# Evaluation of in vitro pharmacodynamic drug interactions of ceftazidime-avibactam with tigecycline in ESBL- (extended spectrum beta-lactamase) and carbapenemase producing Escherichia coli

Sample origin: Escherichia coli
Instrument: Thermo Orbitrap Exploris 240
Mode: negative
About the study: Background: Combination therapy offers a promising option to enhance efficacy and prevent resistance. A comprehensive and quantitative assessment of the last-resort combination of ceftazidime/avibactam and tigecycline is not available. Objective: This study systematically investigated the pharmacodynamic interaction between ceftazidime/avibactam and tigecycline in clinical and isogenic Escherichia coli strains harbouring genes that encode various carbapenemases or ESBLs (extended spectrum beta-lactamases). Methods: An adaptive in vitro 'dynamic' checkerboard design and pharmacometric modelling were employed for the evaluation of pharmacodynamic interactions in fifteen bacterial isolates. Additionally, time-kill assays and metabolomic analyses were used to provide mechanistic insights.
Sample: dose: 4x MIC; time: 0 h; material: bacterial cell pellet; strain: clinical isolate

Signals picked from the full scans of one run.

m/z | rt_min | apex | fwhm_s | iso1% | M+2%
862.4573 | 1.29 | 1.0e5 | 5 | - | -
234.9216 | 1.29 | 9.1e4 | 15 | - | -
113.0244 | 1.29 | 8.3e4 | 17 | - | -
232.9248 | 1.30 | 9.8e5 | 13 | - | -
119.0171 | 1.30 | 7.2e5 | 21 | - | -
256.9612 | 1.30 | 6.7e5 | 14 | - | -
94.9807 | 1.30 | 4.6e5 | 20 | - | -
310.9022 | 1.30 | 3.6e5 | 11 | - | -
185.1548 | 1.30 | 3.0e5 | 23 | - | -
351.2213 | 1.30 | 2.3e5 | 18 | - | -
130.9443 | 1.30 | 2.1e5 | 19 | - | -
249.1497 | 1.30 | 1.8e5 | 7 | - | -
245.0293 | 1.30 | 1.2e5 | 14 | - | -
314.9280 | 1.30 | 1.0e5 | 12 | - | -
193.0232 | 1.30 | 9.3e4 | 11 | - | -
311.9018 | 1.30 | 8.4e4 | 13 | - | -
708.4822 | 1.30 | 8.1e4 | 11 | - | -
258.9580 | 1.30 | 7.6e4 | 11 | - | -
265.1480 | 1.31 | 8.8e5 | 21 | - | -
694.4874 | 1.31 | 2.6e5 | 13 | - | -
721.5022 | 1.31 | 2.5e5 | 6 | - | -
233.9244 | 1.31 | 1.6e5 | 11 | - | -
292.9460 | 1.31 | 1.5e5 | 12 | - | -
327.1908 | 1.31 | 8.0e4 | 11 | - | -
107.0445 | 1.32 | 2.1e6 | 4 | - | -
145.0521 | 1.32 | 2.0e6 | 4 | - | -
91.0302 | 1.32 | 1.4e6 | 4 | - | -
131.0364 | 1.32 | 1.1e6 | 4 | - | -
66.0098 | 1.32 | 5.4e5 | 2 | - | -
114.9364 | 1.32 | 2.7e5 | 2 | - | -
200.0580 | 1.32 | 9.2e4 | 8 | - | -
179.0383 | 1.33 | 4.5e5 | 11 | - | -
257.9607 | 1.33 | 1.1e5 | 11 | - | -
293.8911 | 1.33 | 9.3e4 | 14 | - | -
278.1161 | 1.33 | 7.8e4 | 2 | - | -
155.0019 | 1.34 | 2.3e6 | 7 | - | -
85.9997 | 1.34 | 1.6e5 | 23 | - | -
61.9894 | 1.34 | 7.8e4 | 9 | - | -
106.0561 | 1.36 | 2.3e5 | 4 | - | -
237.0896 | 1.36 | 2.2e5 | 6 | - | -
